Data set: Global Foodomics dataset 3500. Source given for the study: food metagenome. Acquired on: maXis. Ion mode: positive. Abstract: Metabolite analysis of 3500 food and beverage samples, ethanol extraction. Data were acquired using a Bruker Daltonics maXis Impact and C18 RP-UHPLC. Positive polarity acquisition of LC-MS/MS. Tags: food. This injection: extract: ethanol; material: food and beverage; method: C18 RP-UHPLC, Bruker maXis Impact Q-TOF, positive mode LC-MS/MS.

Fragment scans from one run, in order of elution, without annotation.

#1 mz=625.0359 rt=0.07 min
477.989=4
540.007=11
558.017=4
622.029=100
623.033=17

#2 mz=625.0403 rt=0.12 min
477.990=5
540.006=11
558.016=5
622.029=100
623.032=19

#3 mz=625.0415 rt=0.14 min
477.990=5
540.007=12
558.017=4
622.029=100
623.032=18

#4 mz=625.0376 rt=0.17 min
477.990=5
540.006=13
558.017=5
622.029=100
623.032=19

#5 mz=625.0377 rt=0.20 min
475.992=3
477.992=5
540.007=13
558.015=5
622.029=100
623.032=18

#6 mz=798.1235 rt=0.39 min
160.077=100
161.080=13
177.103=16
622.029=19
623.033=3

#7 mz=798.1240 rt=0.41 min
160.077=100
161.080=13
177.104=16
622.029=19
623.032=3

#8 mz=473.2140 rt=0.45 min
152.057=7
160.077=100
161.079=12
166.074=22
177.105=9
229.115=4
361.158=4

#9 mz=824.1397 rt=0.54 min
159.070=3
160.077=8
174.093=43
175.096=7
186.093=100
187.095=14
203.054=4
203.119=88
204.123=15
622.030=6
644.006=4

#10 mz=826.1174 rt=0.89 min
188.071=23
189.074=3
205.098=10
622.029=100
623.034=16

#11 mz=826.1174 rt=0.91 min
188.072=27
189.075=3
205.098=11
622.029=100
623.033=17

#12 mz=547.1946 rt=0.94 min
146.060=11
188.072=100
189.074=17
205.097=26
365.084=9

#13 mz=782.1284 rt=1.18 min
144.081=100
145.085=15
161.108=17
622.029=22
623.030=4

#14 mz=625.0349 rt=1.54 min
477.990=4
540.007=11
558.017=4
622.029=100
623.032=18

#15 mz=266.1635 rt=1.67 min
84.082=4
112.113=14
123.045=100
124.047=8
129.141=6
137.062=4
165.055=6
222.114=26
223.116=3

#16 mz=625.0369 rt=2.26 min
477.990=5
540.006=11
558.018=5
622.029=100
623.032=18

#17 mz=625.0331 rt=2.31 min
477.990=5
540.006=12
558.017=4
622.029=100
623.032=18

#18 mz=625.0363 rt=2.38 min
477.990=4
540.007=11
558.017=3
622.029=100
623.032=19

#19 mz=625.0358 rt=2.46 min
477.990=4
540.007=11
558.017=4
622.029=100
623.032=19

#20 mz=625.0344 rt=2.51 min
477.990=4
540.006=12
558.017=5
622.029=100
623.032=19

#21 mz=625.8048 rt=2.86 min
331.954=3
393.971=3
455.988=3
475.995=4
477.991=6
540.008=11
541.008=8
558.016=5
559.019=4
622.029=62
623.031=100
624.034=17

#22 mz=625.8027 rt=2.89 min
393.972=4
475.994=3
477.990=5
540.005=13
541.009=10
558.019=5
559.017=4
622.029=65
623.032=100
624.034=18

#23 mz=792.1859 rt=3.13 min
207.139=15
331.103=12
387.133=6
409.184=100
410.187=13
411.162=16
633.144=47
634.145=13

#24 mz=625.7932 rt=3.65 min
145.049=4
393.972=4
457.207=18
457.710=9
477.989=5
535.762=46
536.263=29
536.766=9
540.007=11
541.009=8
592.388=7
610.398=6
616.788=8
617.290=5
622.029=59
623.032=100
624.034=15
625.792=9

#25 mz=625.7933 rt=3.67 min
393.970=4
455.984=4
457.205=5
477.990=5
478.993=3
535.763=8
536.264=6
540.008=12
541.009=8
558.018=6
559.019=3
622.029=57
623.032=100
624.032=16

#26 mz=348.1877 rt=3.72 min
112.115=4
123.045=100
124.048=6
129.140=5
137.061=6
165.057=10
202.109=4
222.114=64
223.121=5
293.186=23
294.190=4
303.052=27
304.059=5
340.999=8

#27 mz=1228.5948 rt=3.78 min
163.060=11
295.101=8
303.051=13
325.111=8
431.136=7
443.315=14
444.323=7
461.150=8
563.182=8
621.174=9
633.143=28
634.155=10
1048.520=12
1049.539=6
1210.586=52
1211.587=26
1212.580=12
1228.588=100

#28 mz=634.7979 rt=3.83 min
145.050=12
163.061=7
255.211=8
273.222=7
457.206=45
457.709=24
458.209=9
535.762=100
536.263=66
536.763=23
544.763=9
592.386=16
610.395=14
611.398=6
616.788=24
617.289=15
625.794=25
626.293=13

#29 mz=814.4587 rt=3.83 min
135.081=39
147.081=16
149.097=17
255.212=47
256.215=15
273.222=14
435.275=67
436.275=19
545.349=13
546.347=12
557.349=17
558.352=11
574.374=100
575.377=42
605.370=83
606.368=32
634.397=20
635.405=14

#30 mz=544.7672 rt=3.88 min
115.039=4
127.040=7
145.050=9
161.134=14
255.211=9
273.222=6
430.332=15
435.277=5
448.340=10
457.206=71
457.709=49
458.214=9
526.758=6
527.259=9
535.762=100
536.263=72
536.765=21
544.768=10

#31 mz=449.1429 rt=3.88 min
147.119=4
156.104=6
161.134=17
162.139=4
179.036=11
255.211=15
273.223=45
274.227=12
299.094=5
383.295=6
412.328=5
413.317=5
430.333=100
431.334=37
432.335=4
449.143=23

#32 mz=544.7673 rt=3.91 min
97.029=6
145.051=12
161.134=11
163.044=8
255.212=9
273.222=6
430.332=17
431.337=5
435.273=6
448.342=9
449.351=6
457.207=41
457.707=32
458.212=10
535.762=100
536.264=70
536.763=22
544.767=11

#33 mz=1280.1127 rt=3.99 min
1030.521=4
1090.543=5
1210.586=23
1211.589=14
1212.592=6
1270.606=100
1271.609=65
1272.612=28
1273.616=9

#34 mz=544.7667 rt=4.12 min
85.031=5
97.030=6
145.051=9
161.132=12
163.061=6
255.211=15
273.223=6
430.332=19
431.334=8
448.341=12
457.206=65
457.708=33
458.210=12
527.766=8
535.761=100
536.262=77
536.764=22
544.764=7

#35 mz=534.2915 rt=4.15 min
97.030=4
136.076=9
145.051=5
161.134=17
255.211=15
273.222=4
414.338=9
415.340=4
432.349=7
435.277=5
457.207=100
457.708=32
458.211=6
479.136=4
525.752=5
527.764=67
528.266=25
528.766=7

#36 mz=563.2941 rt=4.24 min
121.065=8
145.050=7
161.134=6
255.212=7
430.331=6
457.206=44
457.709=15
490.352=9
491.357=4
512.242=10
526.756=39
527.256=19
527.760=5
535.762=100
536.263=37
536.765=9
537.261=4
556.769=8

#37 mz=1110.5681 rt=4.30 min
145.051=7
149.095=5
255.212=8
273.223=6
414.335=5
435.275=4
576.391=22
577.398=10
636.412=44
637.415=18
1032.538=87
1033.540=42
1034.545=18
1048.529=8
1092.557=100
1093.560=70
1094.563=20
1108.555=13

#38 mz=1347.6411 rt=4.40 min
163.061=6
273.222=8
295.103=8
325.114=5
399.325=7
413.305=8
415.322=100
416.325=30
417.336=31
418.340=9
577.374=14
578.376=5
579.389=9

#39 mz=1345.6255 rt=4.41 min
163.061=5
273.222=4
295.103=8
325.115=4
401.342=6
415.322=100
416.325=28
417.333=10
419.353=4
577.374=15
578.377=5

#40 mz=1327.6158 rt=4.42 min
133.050=4
145.050=9
163.061=16
181.123=5
259.082=6
295.103=20
325.113=12
397.312=9
399.328=11
415.321=100
416.325=28
417.337=70
418.340=21
577.375=16
578.378=7
579.390=26
580.393=8
709.414=6

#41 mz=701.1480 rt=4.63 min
135.045=8
145.028=6
163.040=84
164.044=16
185.021=15
237.004=5
255.020=6
273.031=7
341.062=6
359.075=17
377.085=31
378.090=7
393.050=6
521.109=35
522.107=9
539.117=88
540.117=29
701.146=100

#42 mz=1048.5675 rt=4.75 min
273.221=4
1048.566=100

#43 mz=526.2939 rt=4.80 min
145.052=46
255.213=19
416.348=40
457.206=100
457.714=28
519.766=38

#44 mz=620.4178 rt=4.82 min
255.211=6
289.943=6
290.930=5
331.955=10
351.961=8
353.957=5
393.972=22
413.977=12
415.973=15
455.987=20
457.984=6
475.994=23
477.991=36
478.989=6
540.005=100
541.006=11
558.017=33
559.024=5

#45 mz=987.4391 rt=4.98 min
97.031=1
133.053=2
145.051=2
163.060=3
273.225=1
274.228=2
295.099=1
329.252=1
347.257=2
502.206=4
502.713=1
984.463=1
985.433=2
987.439=100

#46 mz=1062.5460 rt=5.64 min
98.098=3
114.090=5
142.086=5
145.052=5
161.135=5
163.060=5
255.212=17
256.217=4
273.222=57
274.227=17
325.111=4
426.339=4
444.349=100
445.354=30
446.353=8
606.397=24
607.404=7
608.417=3

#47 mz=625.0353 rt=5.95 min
477.989=5
540.006=13
558.017=4
622.029=100
623.031=18

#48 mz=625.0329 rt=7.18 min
477.989=4
540.006=12
558.016=4
622.029=100
623.032=18

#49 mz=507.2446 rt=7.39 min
124.939=13
142.950=4
170.980=43
198.971=3
227.010=9
245.020=4
325.213=10
461.203=14
462.200=4
479.200=4
507.245=100

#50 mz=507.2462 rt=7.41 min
124.940=10
170.980=47
227.005=4
245.018=4
325.214=6
433.207=4
461.208=13
462.214=4
507.247=100

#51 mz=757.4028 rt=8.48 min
184.074=100
185.081=5
511.290=11
757.394=43

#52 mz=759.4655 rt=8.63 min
184.074=100
185.078=11
759.462=33

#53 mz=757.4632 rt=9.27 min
137.060=7
184.075=100
277.181=27
337.277=6
613.446=13
614.450=12

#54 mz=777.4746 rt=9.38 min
184.073=14
203.054=7
331.100=5
347.096=16
349.115=4
452.358=3
599.430=3
777.477=100

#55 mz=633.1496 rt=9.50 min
356.066=4
357.071=4
633.150=100

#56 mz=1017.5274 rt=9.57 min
681.346=5
959.571=100
960.573=59
961.576=13
962.576=4

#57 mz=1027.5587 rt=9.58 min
721.340=4
959.569=100
960.571=62
961.565=16
962.572=6

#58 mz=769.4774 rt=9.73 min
184.075=6
195.003=5
325.216=4
467.258=5
489.239=6
491.265=11
519.292=5
767.476=4
769.483=100

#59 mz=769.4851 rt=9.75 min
119.090=5
184.076=6
325.211=7
467.249=5
489.234=10
491.264=7
492.265=7
519.297=6
520.298=5
769.484=100

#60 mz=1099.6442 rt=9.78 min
505.428=5
1099.641=100
